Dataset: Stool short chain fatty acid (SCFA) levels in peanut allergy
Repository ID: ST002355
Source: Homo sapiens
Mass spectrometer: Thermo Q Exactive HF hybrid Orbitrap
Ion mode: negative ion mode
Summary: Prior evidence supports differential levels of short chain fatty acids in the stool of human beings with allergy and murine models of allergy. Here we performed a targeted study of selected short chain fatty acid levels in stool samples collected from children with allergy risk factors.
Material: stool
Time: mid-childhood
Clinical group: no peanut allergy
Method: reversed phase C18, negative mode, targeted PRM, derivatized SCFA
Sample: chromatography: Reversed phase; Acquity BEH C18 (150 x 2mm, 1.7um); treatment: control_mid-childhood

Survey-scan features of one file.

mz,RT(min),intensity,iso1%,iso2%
249.019,10.23,5.8e3,-,-
345.019,10.23,8.7e3,-,-
349.030,10.23,8.6e3,-,-
273.919,10.23,7.9e3,-,-
392.005,10.23,7.4e3,-,-
374.015,10.23,6.9e3,-,-
271.038,10.23,6.8e3,-,-
409.051,10.23,6.0e3,-,-
161.035,10.24,2.7e4,-,-
281.006,10.24,1.2e4,-,-
477.039,10.24,8.5e3,-,-
316.987,10.24,1.2e4,-,-
335.054,10.24,8.1e3,-,-
166.014,10.24,7.2e3,-,-
153.868,10.24,7.0e3,-,-
162.838,10.24,6.5e3,-,-
415.059,10.24,6.4e3,-,-
277.185,10.24,6.4e3,-,-
424.012,10.24,6.2e3,-,-
217.963,10.24,1.7e4,-,-
298.002,10.24,1.1e4,-,-
251.032,10.24,9.4e3,-,-
193.926,10.24,7.7e3,-,-
302.900,10.24,7.6e3,-,-
229.901,10.24,7.6e3,-,-
356.980,10.24,6.3e3,-,-
329.044,10.25,8.1e3,-,-
367.060,10.25,7.3e3,-,-
191.019,10.25,6.7e3,-,-
187.942,10.25,7.5e3,-,-
310.124,10.26,1.6e4,-,-
349.050,10.26,8.6e3,-,-
330.900,10.26,7.6e3,-,-
217.854,10.26,7.3e3,-,-
313.032,10.26,7.1e3,-,-
334.998,10.26,1.5e4,-,-
365.045,10.26,9.5e3,-,-
345.039,10.26,7.8e3,-,-
293.023,10.26,7.7e3,-,-
224.996,10.26,7.3e3,-,-
160.841,10.26,7.3e3,-,-
163.941,10.26,7.0e3,-,-
215.129,10.26,5.7e3,-,-
264.119,10.27,1.9e4,-,-
184.889,10.27,7.9e3,-,-
203.844,10.27,7.1e3,-,-
243.947,10.27,6.8e3,-,-
318.093,10.27,1.8e4,-,-
248.080,10.27,7.7e3,-,-
379.004,10.27,7.3e3,-,-
174.915,10.27,7.1e3,-,-
308.126,10.28,8.5e3,-,-
232.945,10.28,8.3e3,-,-
200.919,10.28,7.7e3,-,-
327.975,10.28,7.2e3,-,-
176.952,10.28,6.5e3,-,-
315.074,10.28,9.7e3,-,-
287.906,10.28,6.7e3,-,-
321.038,10.28,5.9e3,-,-
212.998,10.29,1.0e4,-,-
329.008,10.29,6.1e3,-,-
152.996,10.29,9.9e3,-,-
429.018,10.29,7.4e3,-,-
254.893,10.29,7.2e3,-,-
323.116,10.29,6.7e3,-,-
377.045,10.30,7.8e3,-,-
242.176,10.30,7.1e3,-,-
467.015,10.30,6.8e3,-,-
230.909,10.30,7.6e3,-,-
352.989,10.30,6.0e3,-,-
247.924,10.30,5.8e3,-,-
235.990,10.30,1.4e4,-,-
285.037,10.30,7.3e3,-,-
299.149,10.31,8.1e3,-,-
174.996,10.31,6.1e3,-,-
250.145,10.31,6.1e3,-,-
427.022,10.31,1.0e4,-,-
253.145,10.31,9.2e3,-,-
345.039,10.31,7.8e3,-,-
187.018,10.31,7.1e3,-,-
243.947,10.31,6.8e3,-,-
304.916,10.32,8.3e3,-,-
466.998,10.32,8.2e3,-,-
318.876,10.32,7.2e3,-,-
468.994,10.32,6.3e3,-,-
286.977,10.32,1.6e4,-,-
295.022,10.32,1.1e4,-,-
254.990,10.32,7.9e3,-,-
372.995,10.32,7.3e3,-,-
392.005,10.33,7.3e3,-,-
212.997,10.33,9.6e3,-,-
216.993,10.33,9.2e3,-,-
425.026,10.33,7.9e3,-,-
377.025,10.33,7.3e3,-,-
245.005,10.33,6.9e3,-,-
174.997,10.33,6.9e3,-,-
322.888,10.33,6.6e3,-,-
361.014,10.33,6.0e3,-,-
424.012,10.33,6.6e3,-,-
234.984,10.34,9.9e3,-,-
461.008,10.34,8.1e3,-,-
434.992,10.34,6.8e3,-,-
459.048,10.34,5.8e3,-,-
215.051,10.34,2.9e4,-,-
191.020,10.34,7.7e3,-,-
166.014,10.34,6.4e3,-,-
261.017,10.34,6.2e3,-,-
199.134,10.35,2.0e4,-,-
345.019,10.35,8.0e3,-,-
322.978,10.35,7.9e3,-,-
443.866,10.35,7.2e3,-,-
471.010,10.35,6.1e3,-,-
271.038,10.35,5.7e3,-,-
227.967,10.35,5.7e3,-,-
475.023,10.36,7.9e3,-,-
224.921,10.36,6.8e3,-,-
217.854,10.36,6.7e3,-,-
447.010,10.36,5.9e3,-,-
311.834,10.36,8.6e3,-,-
367.060,10.36,8.0e3,-,-
151.039,10.36,7.7e3,-,-
219.045,10.36,5.8e3,-,-
440.231,10.37,2.8e4,27,-
309.018,10.37,7.7e3,-,-
163.941,10.37,7.5e3,-,-
161.913,10.37,7.3e3,-,-
173.118,10.37,1.4e4,-,-
379.081,10.37,9.8e3,-,-
150.946,10.37,8.7e3,-,-
356.980,10.37,7.2e3,-,-
160.841,10.37,6.8e3,-,-
174.914,10.37,6.6e3,-,-
299.149,10.37,6.2e3,-,-
243.947,10.37,5.8e3,-,-
197.003,10.38,1.4e4,-,-
219.845,10.38,7.1e3,-,-
356.831,10.38,7.0e3,-,-
187.942,10.38,6.9e3,-,-
229.875,10.38,8.0e3,-,-
249.000,10.38,7.5e3,-,-
164.895,10.38,6.3e3,-,-
234.934,10.38,6.1e3,-,-
381.000,10.39,1.3e4,-,-
398.991,10.39,8.8e3,-,-
287.017,10.39,8.8e3,-,-
289.033,10.39,8.6e3,-,-
273.919,10.39,7.4e3,-,-
153.868,10.39,6.7e3,-,-
375.879,10.39,6.5e3,-,-
235.991,10.39,1.4e4,-,-
306.987,10.39,1.2e4,-,-
215.014,10.39,7.9e3,-,-
429.001,10.39,7.2e3,-,-
200.919,10.39,5.4e3,-,-
235.098,10.40,1.5e4,-,-
317.003,10.40,8.4e3,-,-
466.998,10.40,7.8e3,-,-
377.045,10.40,7.5e3,-,-
207.005,10.40,7.1e3,-,-
185.027,10.40,6.9e3,-,-
364.879,10.40,5.7e3,-,-
247.020,10.40,5.7e3,-,-
293.003,10.40,8.0e3,-,-
307.019,10.40,6.5e3,-,-
217.854,10.40,6.5e3,-,-
154.996,10.40,6.4e3,-,-
242.875,10.41,8.2e3,-,-
159.981,10.41,8.0e3,-,-
212.997,10.41,7.9e3,-,-
388.986,10.41,1.0e4,-,-
176.952,10.41,6.7e3,-,-
424.012,10.41,6.6e3,-,-
457.033,10.41,6.1e3,-,-
185.003,10.41,6.1e3,-,-
479.035,10.42,8.2e3,-,-
174.997,10.42,7.2e3,-,-
205.087,10.42,6.4e3,-,-
174.915,10.42,6.4e3,-,-
327.975,10.42,6.2e3,-,-
232.945,10.42,7.4e3,-,-
230.900,10.42,6.9e3,-,-
484.221,10.42,1.5e4,-,-
197.076,10.42,7.3e3,-,-
242.990,10.42,6.7e3,-,-
334.121,10.43,2.7e4,-,-
443.017,10.43,9.0e3,-,-
377.025,10.43,7.8e3,-,-
215.129,10.43,7.0e3,-,-
356.831,10.43,6.3e3,-,-
345.019,10.44,8.6e3,-,-
161.913,10.44,6.5e3,-,-
196.955,10.44,5.9e3,-,-
212.997,10.44,6.4e3,-,-
287.906,10.44,6.2e3,-,-
447.128,10.45,9.9e3,-,-
267.010,10.45,8.7e3,-,-
405.001,10.45,7.7e3,-,-
164.895,10.45,7.0e3,-,-
243.947,10.45,6.3e3,-,-
262.996,10.45,1.1e4,-,-
327.192,10.45,8.7e3,-,-
166.014,10.45,8.3e3,-,-
424.012,10.45,8.1e3,-,-
261.001,10.45,7.1e3,-,-
245.005,10.45,6.9e3,-,-
318.876,10.45,6.4e3,-,-
429.018,10.46,8.4e3,-,-
364.879,10.46,7.1e3,-,-
275.013,10.47,8.0e3,-,-
406.021,10.47,6.3e3,-,-
302.900,10.47,7.3e3,-,-
362.942,10.47,6.0e3,-,-
248.997,10.48,8.5e3,-,-
217.854,10.48,6.2e3,-,-
471.010,10.48,6.8e3,-,-
277.185,10.48,6.5e3,-,-
409.052,10.48,5.7e3,-,-
267.010,10.48,8.7e3,-,-
174.915,10.48,6.4e3,-,-
285.001,10.49,9.6e3,-,-
311.834,10.49,7.8e3,-,-
377.045,10.49,7.4e3,-,-
392.006,10.49,6.9e3,-,-
174.998,10.49,6.9e3,-,-
153.868,10.49,6.5e3,-,-
191.020,10.49,5.9e3,-,-
203.014,10.49,8.2e3,-,-
242.176,10.49,8.2e3,-,-
247.020,10.49,7.6e3,-,-
315.064,10.49,6.7e3,-,-
475.023,10.50,8.1e3,-,-
360.994,10.50,7.8e3,-,-
344.996,10.50,1.1e4,-,-
477.039,10.50,8.0e3,-,-
331.039,10.50,7.7e3,-,-
185.027,10.50,7.7e3,-,-
327.028,10.50,6.8e3,-,-
187.942,10.50,5.7e3,-,-
235.991,10.51,1.2e4,-,-
362.971,10.51,8.2e3,-,-
242.875,10.51,6.9e3,-,-
352.989,10.51,5.8e3,-,-
281.003,10.51,2.9e4,-,-
289.106,10.51,9.3e3,-,-
313.033,10.51,8.2e3,-,-
237.925,10.51,7.8e3,-,-
173.023,10.52,9.0e3,-,-
425.026,10.52,8.2e3,-,-
221.118,10.52,7.5e3,-,-
163.941,10.52,6.1e3,-,-
267.909,10.52,8.0e3,-,-
367.060,10.52,7.8e3,-,-
151.039,10.52,7.7e3,-,-
459.048,10.52,6.6e3,-,-
322.994,10.53,1.0e4,-,-
211.019,10.53,8.0e3,-,-
212.998,10.53,7.5e3,-,-
217.854,10.53,7.0e3,-,-
249.000,10.53,6.7e3,-,-
327.009,10.53,9.9e3,-,-
344.007,10.53,8.0e3,-,-
322.978,10.53,7.5e3,-,-
409.031,10.53,7.0e3,-,-
477.019,10.53,6.6e3,-,-
293.180,10.53,6.0e3,-,-
330.900,10.53,8.2e3,-,-
254.990,10.53,7.6e3,-,-
429.017,10.53,7.4e3,-,-
193.927,10.53,7.3e3,-,-
434.992,10.53,7.3e3,-,-
243.947,10.53,6.8e3,-,-
465.055,10.53,5.9e3,-,-
379.005,10.54,6.9e3,-,-
234.912,10.54,8.6e3,-,-
216.993,10.54,8.0e3,-,-
236.999,10.54,7.9e3,-,-
187.942,10.54,7.5e3,-,-
411.011,10.55,9.9e3,-,-
273.919,10.55,8.0e3,-,-
247.020,10.55,6.9e3,-,-
230.900,10.55,6.3e3,-,-
457.185,10.55,1.6e4,-,-
235.991,10.55,1.4e4,-,-
184.889,10.55,7.8e3,-,-
464.314,10.55,7.1e3,-,-
346.178,10.56,8.9e3,-,-
234.934,10.56,8.6e3,-,-
318.876,10.56,8.4e3,-,-
291.028,10.56,7.7e3,-,-
427.022,10.56,8.7e3,-,-
166.014,10.56,7.0e3,-,-
277.185,10.57,7.8e3,-,-
187.018,10.57,7.6e3,-,-
251.015,10.57,5.9e3,-,-
220.984,10.57,1.5e4,-,-
174.998,10.57,9.4e3,-,-
495.030,10.57,8.9e3,-,-
409.051,10.57,7.3e3,-,-
315.064,10.57,7.2e3,-,-
405.001,10.57,8.9e3,-,-
237.925,10.57,7.8e3,-,-
251.032,10.57,7.5e3,-,-
248.980,10.57,7.4e3,-,-
153.868,10.57,6.5e3,-,-
287.122,10.57,6.4e3,-,-
459.028,10.58,7.3e3,-,-
471.010,10.58,7.1e3,-,-
495.319,10.58,6.3e3,-,-
217.009,10.58,6.3e3,-,-
424.012,10.58,7.2e3,-,-
250.120,10.59,2.4e4,-,-
305.119,10.59,1.5e4,-,-
417.038,10.59,9.8e3,-,-
397.011,10.59,8.9e3,-,-
306.983,10.59,8.6e3,-,-
197.076,10.59,7.1e3,-,-
212.997,10.59,5.8e3,-,-
270.089,10.59,1.2e4,-,-
258.981,10.59,1.1e4,-,-
195.005,10.59,9.5e3,-,-
367.061,10.59,9.3e3,-,-
322.998,10.59,8.7e3,-,-
365.045,10.59,7.6e3,-,-
457.033,10.59,7.3e3,-,-
287.906,10.59,6.2e3,-,-
467.034,10.60,8.9e3,-,-
429.018,10.60,7.8e3,-,-
159.981,10.60,7.8e3,-,-
203.014,10.60,7.1e3,-,-
166.014,10.60,6.2e3,-,-
385.015,10.60,1.1e4,-,-
317.003,10.60,9.8e3,-,-
254.990,10.60,8.1e3,-,-
254.893,10.60,6.9e3,-,-
315.059,10.61,2.0e4,-,-
297.048,10.61,1.9e4,-,-
178.993,10.61,1.9e4,-,-
248.080,10.61,1.0e4,-,-
338.989,10.61,7.7e3,-,-
150.946,10.61,7.6e3,-,-
459.048,10.61,6.5e3,-,-
162.019,10.61,8.0e3,-,-
267.909,10.61,7.8e3,-,-
203.844,10.61,7.4e3,-,-
377.045,10.61,8.3e3,-,-
239.015,10.61,7.2e3,-,-
299.017,10.61,7.2e3,-,-
234.912,10.61,6.7e3,-,-
235.000,10.63,1.1e4,-,-
297.037,10.63,1.0e4,-,-
457.246,10.63,9.5e3,-,-
425.027,10.63,8.5e3,-,-
193.927,10.63,7.6e3,-,-
176.952,10.63,7.0e3,-,-
281.006,10.64,1.4e4,-,-
245.005,10.64,7.9e3,-,-
409.051,10.64,7.0e3,-,-
322.078,10.64,1.4e4,-,-
330.110,10.64,1.1e4,-,-
236.999,10.64,8.5e3,-,-
166.926,10.64,8.4e3,-,-
219.846,10.64,7.1e3,-,-
301.028,10.64,6.1e3,-,-
414.151,10.65,1.8e4,-,-
304.915,10.65,9.0e3,-,-
221.903,10.65,7.3e3,-,-
150.946,10.65,7.2e3,-,-
159.981,10.65,8.9e3,-,-
302.900,10.65,7.4e3,-,-
366.984,10.65,6.8e3,-,-
322.994,10.66,8.8e3,-,-
235.862,10.66,1.4e4,-,-
299.012,10.66,1.1e4,-,-
333.939,10.66,7.9e3,-,-
187.018,10.67,7.9e3,-,-
377.045,10.67,7.6e3,-,-
315.064,10.67,7.3e3,-,-
434.992,10.67,9.6e3,-,-
319.081,10.67,8.8e3,-,-
335.054,10.67,8.7e3,-,-
447.009,10.67,8.6e3,-,-
344.996,10.67,7.5e3,-,-
242.875,10.67,7.2e3,-,-
377.025,10.68,9.4e3,-,-
213.104,10.68,8.5e3,-,-
465.055,10.68,7.5e3,-,-
172.830,10.69,9.9e3,-,-
230.909,10.69,7.3e3,-,-
153.868,10.69,6.9e3,-,-
255.152,10.69,2.1e4,-,-
477.039,10.69,8.6e3,-,-
319.019,10.69,8.3e3,-,-
184.889,10.69,6.9e3,-,-
457.033,10.69,6.5e3,-,-
327.975,10.69,6.0e3,-,-
232.945,10.69,5.9e3,-,-
152.022,10.70,1.5e4,-,-
218.057,10.70,1.1e4,-,-
267.909,10.70,7.0e3,-,-
426.983,10.70,9.5e3,-,-
